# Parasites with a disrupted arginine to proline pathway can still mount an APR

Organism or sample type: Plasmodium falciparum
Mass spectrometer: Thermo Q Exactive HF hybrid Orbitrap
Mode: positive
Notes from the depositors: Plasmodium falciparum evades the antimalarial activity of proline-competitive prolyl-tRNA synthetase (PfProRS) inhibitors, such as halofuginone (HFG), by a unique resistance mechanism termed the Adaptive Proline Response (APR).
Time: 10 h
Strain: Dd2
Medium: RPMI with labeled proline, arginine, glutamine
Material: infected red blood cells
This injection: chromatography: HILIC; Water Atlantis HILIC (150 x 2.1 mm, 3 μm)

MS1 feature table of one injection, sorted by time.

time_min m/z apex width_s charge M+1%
7.79 106.950 1.2e6 6 - -
7.79 210.882 1.0e6 4 - -
7.79 762.665 9.4e5 5 1 17
7.79 464.735 6.7e5 4 - -
7.79 680.702 6.6e5 6 - -
7.79 530.752 6.6e5 4 - -
7.79 444.793 3.3e6 5 1 7
7.79 610.717 3.2e6 4 1 10
7.79 694.678 2.3e6 4 1 11
7.79 294.843 2.2e6 4 - -
7.79 376.806 2.1e6 4 1 6
7.79 214.850 1.8e6 6 - -
7.79 380.773 1.5e6 4 - -
7.79 296.812 1.4e6 5 - -
7.79 546.727 1.0e6 4 - -
7.79 794.613 6.9e5 3 1 17
7.79 72.710 6.5e5 4 - -
7.79 382.772 5.6e5 3 - -
7.79 532.723 5.3e5 3 - -
7.79 72.711 4.8e5 4 - -
7.79 548.697 4.4e5 3 - -
7.80 252.045 2.6e6 5 - -
7.80 626.691 2.2e6 4 1 9
7.80 710.652 1.3e6 4 - -
7.80 778.639 1.3e6 4 1 15
7.80 126.921 8.7e5 6 - -
7.80 712.650 9.7e5 4 1 11
7.80 764.663 5.8e5 6 - -
7.81 174.896 3.2e6 4 - -
7.81 278.869 6.8e5 7 - -
7.81 459.772 5.9e5 4 - -
7.82 195.977 2.1e6 2 - -
7.82 122.922 8.2e5 4 - -
7.82 363.899 4.8e5 3 - -
7.82 207.998 2.2e6 1 1 10
7.82 74.096 1.2e6 1 - -
7.83 130.050 1.7e6 2 - -
7.83 646.287 1.3e6 4 1 26
7.83 429.850 9.5e5 3 1 11
7.83 513.811 9.1e5 3 - -
7.83 565.824 4.2e5 3 - -
7.83 597.773 4.2e5 3 - -
7.83 279.938 4.1e5 3 - -
7.83 345.888 3.6e6 3 1 8
7.83 329.915 2.8e6 3 1 7
7.83 413.876 1.1e6 3 1 11
7.83 120.066 9.8e5 5 - -
7.83 497.837 8.3e5 3 1 11
7.83 228.989 6.7e5 3 - -
7.83 102.055 6.4e5 4 - -
7.83 266.944 5.7e5 3 - -
7.84 245.954 3.3e6 3 1 6
7.84 313.941 8.3e5 4 1 9
7.84 546.353 7.8e5 5 1 36
7.84 581.799 6.7e5 3 - -
7.84 481.863 4.7e5 3 - -
7.84 207.998 2.5e6 3 - -
7.84 130.050 1.6e6 1 1 10
7.84 153.077 8.7e5 4 - -
7.84 397.902 5.7e5 3 - -
7.84 180.003 5.4e5 5 - -
7.84 176.894 4.4e5 5 - -
7.85 84.044 6.7e5 4 - -
7.85 74.096 1.8e6 2 - -
7.85 196.169 1.5e6 5 - -
7.85 229.980 5.5e5 4 1 8
7.85 130.050 1.3e6 2 1 12
7.87 158.027 1.2e6 6 - -
7.87 195.977 9.2e5 2 - -
7.88 560.310 2.0e6 4 1 31
7.88 522.355 1.8e6 4 1 26
7.88 349.883 5.7e5 4 - -
7.88 196.169 1.8e6 2 - -
7.89 106.950 1.2e6 2 - -
7.89 548.311 3.9e6 4 1 27
7.89 510.355 3.7e6 4 1 26
7.89 74.096 2.4e6 1 - -
7.89 106.050 1.9e6 3 1 4
7.89 333.910 9.5e5 4 - -
7.89 317.936 6.2e5 4 - -
7.89 478.835 5.6e5 10 1 11
7.89 265.922 5.2e5 4 - -
7.89 150.112 4.1e5 4 - -
7.89 532.337 4.0e5 4 1 32
7.90 165.988 1.8e6 3 1 4
7.91 165.988 2.1e6 3 - -
7.92 74.096 2.9e6 2 - -
7.92 242.925 2.7e6 6 - -
7.92 106.950 1.1e6 1 - -
7.92 90.977 9.8e5 9 - -
7.92 326.886 7.7e5 14 - -
7.92 394.873 4.3e5 11 - -
7.93 158.027 1.2e6 3 - -
7.94 74.096 2.8e6 2 - -
7.95 518.321 1.7e6 4 1 25
7.95 148.060 1.6e6 4 - -
7.95 180.904 7.5e5 6 - -
7.95 602.282 5.7e5 4 - -
7.95 618.256 5.7e5 4 1 30
7.96 158.922 7.3e5 3 - -
7.96 158.027 1.6e6 2 - -
7.96 118.065 5.0e5 11 - -
7.97 100.075 2.3e6 10 - -
7.97 246.170 1.0e6 5 1 14
7.97 124.087 7.5e5 4 - -
7.98 180.904 7.8e5 2 - -
7.98 74.096 3.2e6 3 - -
7.98 90.055 4.8e5 1 - -
7.99 198.185 3.2e6 11 1 14
7.99 242.925 2.1e6 6 - -
7.99 102.128 6.8e5 5 - -
7.99 142.948 4.1e5 13 - -
8.00 144.982 5.5e5 6 - -
8.01 130.159 5.0e5 8 - -
8.01 124.923 2.5e6 1 - -
8.01 290.847 2.0e6 3 - -
8.01 165.967 1.4e6 4 - -
8.01 149.993 7.6e5 4 1 4
8.02 90.055 1.6e6 4 1 4
8.02 180.904 6.8e5 2 - -
8.02 74.096 3.4e6 4 - -
8.03 90.977 8.3e5 6 - -
8.03 130.159 5.5e5 2 - -
8.03 100.076 2.4e6 5 - -
8.03 86.909 7.1e5 1 - -
8.03 144.982 5.2e5 1 1 8
8.03 118.065 4.7e5 2 - -
8.04 148.060 1.2e6 1 - -
8.04 104.107 2.8e6 2 - -
8.04 84.911 1.9e6 2 - -
8.05 86.909 8.6e5 4 - -
8.05 132.065 2.0e6 1 - -
8.06 84.911 2.1e6 2 - -
8.06 90.091 6.0e5 3 - -
8.07 258.899 2.4e6 2 - -
8.07 124.923 1.4e6 2 - -
8.07 241.101 1.4e6 1 - -
8.07 148.060 1.1e6 5 - -
8.07 196.878 8.5e5 2 - -
8.07 195.080 4.1e5 4 - -
8.07 100.075 2.6e6 1 - -
8.07 120.102 1.2e6 4 1 6
8.07 520.316 8.0e5 3 1 27
8.07 482.360 7.8e5 4 1 26
8.07 308.090 4.8e5 4 - -
8.08 198.185 3.5e6 6 - -
8.08 207.977 1.0e6 3 - -
8.08 210.089 4.1e5 13 - -
8.08 196.170 2.6e6 12 - -
8.08 84.911 2.1e6 2 - -
8.09 74.096 2.7e6 3 - -
8.09 158.027 1.6e6 5 - -
8.09 192.003 9.4e5 4 1 8
8.09 466.966 6.8e5 3 - -
8.10 317.015 4.1e6 6 - -
8.10 383.004 2.7e6 5 1 10
8.10 398.978 2.0e6 5 - -
8.10 400.976 4.9e5 3 - -
8.10 553.116 1.8e6 4 - -
8.10 367.030 1.7e6 5 1 11
8.10 86.060 6.0e5 3 - -
8.11 351.056 6.0e5 3 - -
8.11 281.055 4.4e5 4 - -
8.11 499.186 3.0e6 3 1 19
8.11 537.142 2.3e6 3 1 15
8.11 240.105 1.7e6 4 - -
8.11 575.097 1.5e6 4 1 18
8.11 240.103 1.5e6 4 - -
8.11 521.168 8.3e5 4 1 16
8.11 450.992 8.2e5 5 - -
8.11 278.061 5.9e5 4 - -
8.11 555.112 4.7e5 4 1 18
8.11 591.072 1.9e6 4 1 22
8.11 84.911 1.1e6 5 - -
8.11 370.163 7.0e5 3 1 20
8.11 559.123 6.6e5 4 1 21
8.11 278.058 4.7e5 3 - -
8.11 323.009 4.6e5 3 - -
8.11 554.119 4.3e5 2 - -
8.11 284.072 4.1e5 4 - -
8.11 385.002 4.0e5 5 - -
8.12 158.027 1.9e6 2 - -
8.12 208.972 1.6e6 2 - -
8.12 216.085 1.1e6 7 - -
8.12 141.000 7.0e5 10 - -
8.13 192.998 2.1e6 2 - -
8.13 279.066 6.2e5 4 - -
8.13 371.159 4.9e5 3 - -
8.13 171.016 4.7e5 4 - -
8.14 76.039 9.1e5 2 - -
8.14 87.055 9.1e5 2 - -
8.14 284.163 8.9e5 5 1 16
8.14 277.070 7.3e5 4 - -
8.14 485.026 4.4e5 2 - -
8.14 192.999 2.7e6 2 1 6
8.14 208.972 2.3e6 1 1 7
8.14 247.166 1.6e6 2 - -
8.14 155.043 1.1e6 3 - -
8.14 177.025 1.0e6 4 - -
8.14 120.003 5.3e5 4 - -
8.15 74.096 2.8e6 1 - -
8.15 100.076 2.7e6 4 - -
8.15 76.039 1.4e6 3 - -
8.15 134.045 1.2e6 3 - -
8.15 87.055 1.0e6 3 - -
8.15 135.977 6.3e5 4 - -
8.15 131.118 4.1e5 5 - -
8.15 151.951 8.8e5 4 - -
8.16 208.972 2.2e6 2 - -
8.16 144.982 6.7e5 3 - -
8.16 116.034 6.3e5 4 - -
8.16 210.089 5.0e5 4 1 12
8.17 74.096 3.2e6 2 - -
8.17 130.159 5.6e5 8 1 13
8.17 124.087 1.3e6 11 - -
8.17 118.086 4.1e5 18 - -
8.18 130.086 4.0e5 4 1 9
8.18 122.925 3.3e6 3 - -
8.18 192.999 1.6e6 3 - -
8.19 124.087 2.3e6 1 - -
8.19 232.154 1.6e6 1 - -
8.19 134.045 1.3e6 1 - -
8.19 226.101 4.1e5 4 1 14
8.19 108.057 4.1e5 1 - -
8.19 74.096 3.4e6 2 - -
8.19 152.093 1.4e6 1 - -
8.19 147.076 9.3e5 1 - -
8.19 210.089 4.6e5 8 - -
8.20 144.982 7.2e5 4 - -
8.20 130.159 6.3e5 4 - -
8.20 158.027 1.2e6 3 - -
8.21 174.075 1.1e6 1 - -
8.21 130.050 3.6e6 1 - -
8.21 100.076 2.7e6 2 - -
8.21 232.154 1.9e6 2 1 12
8.21 207.014 1.6e6 1 - -
8.21 169.058 1.6e6 1 - -
8.21 191.040 8.8e5 1 - -
8.22 74.096 3.2e6 2 - -
8.22 185.032 1.0e6 1 - -
8.22 190.049 2.2e6 1 - -
8.22 151.090 9.9e5 1 - -
8.22 84.044 8.9e5 1 - -
8.22 102.128 7.8e5 2 - -
8.23 108.057 5.9e5 4 - -
8.23 191.040 1.4e6 1 - -
8.24 224.986 5.5e5 5 - -
8.24 157.048 4.5e5 2 - -
8.25 74.096 3.2e6 2 - -
8.25 148.080 1.4e6 3 1 12
8.25 156.064 7.9e5 4 - -
8.25 214.029 4.4e5 4 - -
8.25 101.071 4.0e5 5 - -
8.25 84.044 1.3e6 2 - -
8.25 134.063 8.0e5 4 - -
8.25 105.084 5.5e5 4 - -
8.26 151.090 1.9e6 4 - -
8.26 247.158 4.2e5 4 - -
8.26 169.058 3.8e6 4 1 6
8.26 222.988 3.5e6 6 - -
8.26 207.014 3.4e6 4 - -
8.26 185.032 2.8e6 3 1 5
8.26 196.057 2.7e6 5 - -
8.26 88.058 2.2e6 3 - -
8.26 191.040 1.7e6 3 1 6
8.26 396.055 1.0e6 3 1 7
8.26 122.925 1.0e6 3 - -
8.26 401.072 7.8e5 3 - -
8.26 144.982 6.0e5 2 - -
8.26 380.081 5.7e5 4 - -
8.26 385.098 5.1e5 3 - -
8.26 412.029 4.6e5 4 - -
8.27 84.044 1.2e6 2 1 7
8.27 71.062 9.8e5 1 - -
8.27 230.003 8.3e5 6 - -
8.27 151.048 4.3e5 4 - -
8.28 100.075 2.7e6 1 - -
8.28 158.027 1.7e6 5 - -
8.28 216.085 1.1e6 7 - -
8.29 161.031 1.4e6 1 1 6
8.29 279.093 8.5e5 11 - -
8.29 177.005 2.2e6 1 1 10
8.29 122.925 1.1e6 2 - -
8.30 192.979 1.6e6 2 1 15
8.30 176.008 6.1e5 3 - -
8.30 100.076 2.9e6 1 - -
8.31 71.062 2.6e6 4 1 5
8.31 186.112 6.6e5 1 - -
8.31 70.065 5.1e5 3 - -
8.31 158.027 1.4e6 1 - -
8.32 100.076 2.8e6 1 - -
8.32 212.031 1.4e6 2 - -
8.32 196.170 2.3e6 1 - -
8.32 161.031 1.8e6 2 - -
8.32 192.979 1.5e6 2 - -
8.32 225.121 8.9e5 4 - -
8.32 191.982 4.6e5 4 - -
8.32 160.034 4.5e5 3 - -
8.32 204.142 3.7e6 4 1 5
8.32 241.095 1.5e6 4 1 11
8.33 158.027 1.9e6 2 - -
8.33 134.045 7.8e5 6 - -
8.33 117.070 6.3e5 4 1 13
8.33 247.159 5.6e5 5 - -
8.33 192.123 5.6e5 4 - -
8.33 102.128 7.4e5 2 1 13
8.34 278.080 4.4e5 4 - -
8.35 248.164 1.6e6 11 1 15
8.36 118.071 1.6e6 2 - -
8.36 122.925 1.0e6 3 - -
8.36 130.159 5.9e5 7 - -
8.36 144.982 7.4e5 8 - -
8.36 100.076 3.0e6 3 - -
8.36 158.027 1.6e6 4 - -
8.37 135.067 1.3e6 4 - -
8.38 184.985 4.2e5 4 - -
8.38 118.086 6.6e5 14 - -
8.39 74.096 3.4e6 8 - -
8.39 102.128 8.5e5 3 - -
8.39 130.159 7.0e5 6 - -
8.39 288.289 5.1e5 19 - -
8.39 118.071 4.2e5 3 - -
8.39 196.170 3.0e6 7 - -
8.39 210.089 5.4e5 6 - -
8.41 228.063 7.9e5 2 1 10
8.42 190.107 1.7e6 3 1 11
8.42 195.088 5.1e5 18 1 11
8.42 116.071 1.2e6 2 - -
8.43 137.071 8.6e5 4 - -
8.43 74.096 3.1e6 2 - -
8.45 102.128 8.2e5 3 - -
8.46 170.032 7.2e5 1 - -
8.46 243.183 7.1e5 3 - -
8.47 207.207 1.7e6 3 1 10
8.47 105.104 2.2e6 5 1 8
8.48 160.133 2.4e6 1 - -
8.50 199.157 1.5e6 5 2 34
8.50 192.014 1.3e6 1 - -
8.50 133.074 2.5e6 1 - -
8.50 74.096 2.4e6 3 - -
8.50 135.066 5.3e5 5 - -
8.52 90.055 3.1e6 2 1 4
8.52 158.027 2.0e6 4 - -
8.52 216.085 1.1e6 12 - -
8.53 133.074 3.5e6 3 1 6
8.53 207.988 8.8e5 5 - -
8.53 186.981 5.7e5 5 - -
8.53 171.029 5.3e5 4 - -
8.53 152.022 2.9e6 5 1 6
8.53 416.197 2.2e6 4 1 17
8.53 192.014 2.0e6 3 1 7
8.53 176.040 1.5e6 4 - -
8.53 307.109 1.4e6 4 - -
8.53 323.083 1.4e6 3 - -
8.53 301.101 9.0e5 4 1 14
8.53 432.171 7.5e5 4 1 16
8.53 361.039 6.0e5 4 - -
8.53 345.065 5.4e5 4 - -
8.53 454.153 7.8e5 4 - -
8.53 460.161 4.3e5 3 - -
8.55 184.985 1.6e6 6 - -
8.55 114.066 8.2e5 4 - -
8.55 161.130 4.2e5 3 - -
8.55 438.179 1.1e6 4 - -
8.55 118.065 6.1e5 15 - -
8.56 198.053 3.1e6 1 - -
8.56 90.055 2.4e6 2 - -
8.56 176.103 1.1e6 4 - -
8.56 162.137 4.2e5 3 - -
8.57 159.076 4.5e5 5 - -
8.57 136.048 3.3e6 2 - -
8.58 74.096 3.4e6 5 - -
8.58 141.000 7.9e5 7 - -
8.58 182.079 4.0e6 1 - -
8.58 313.148 1.0e6 4 1 16
8.59 100.076 3.0e6 8 - -
8.59 291.166 1.6e6 4 1 13
8.60 196.170 2.9e6 1 - -
8.60 154.059 1.7e6 6 - -
8.60 357.141 1.3e6 3 1 17
8.60 152.093 6.1e5 6 - -
8.61 117.068 1.1e6 6 - -
8.61 190.144 4.4e5 4 1 13
8.61 74.096 3.4e6 3 - -
8.61 161.100 3.3e6 4 1 3
8.61 196.170 3.1e6 1 - -
8.61 341.168 1.1e6 3 1 16
8.61 440.138 1.1e6 9 2 46
8.61 102.128 9.1e5 11 - -
8.61 118.086 8.2e5 7 - -
8.62 144.982 8.9e5 13 - -
8.62 100.076 3.0e6 1 - -
8.62 105.110 2.5e6 3 - -
8.63 124.087 1.4e6 1 - -
8.64 143.959 8.7e5 8 - -
8.64 139.988 5.6e5 18 - -
8.64 195.088 4.9e5 9 - -
8.64 74.096 3.0e6 1 - -
8.64 158.027 1.6e6 3 - -
8.64 216.085 9.5e5 6 - -
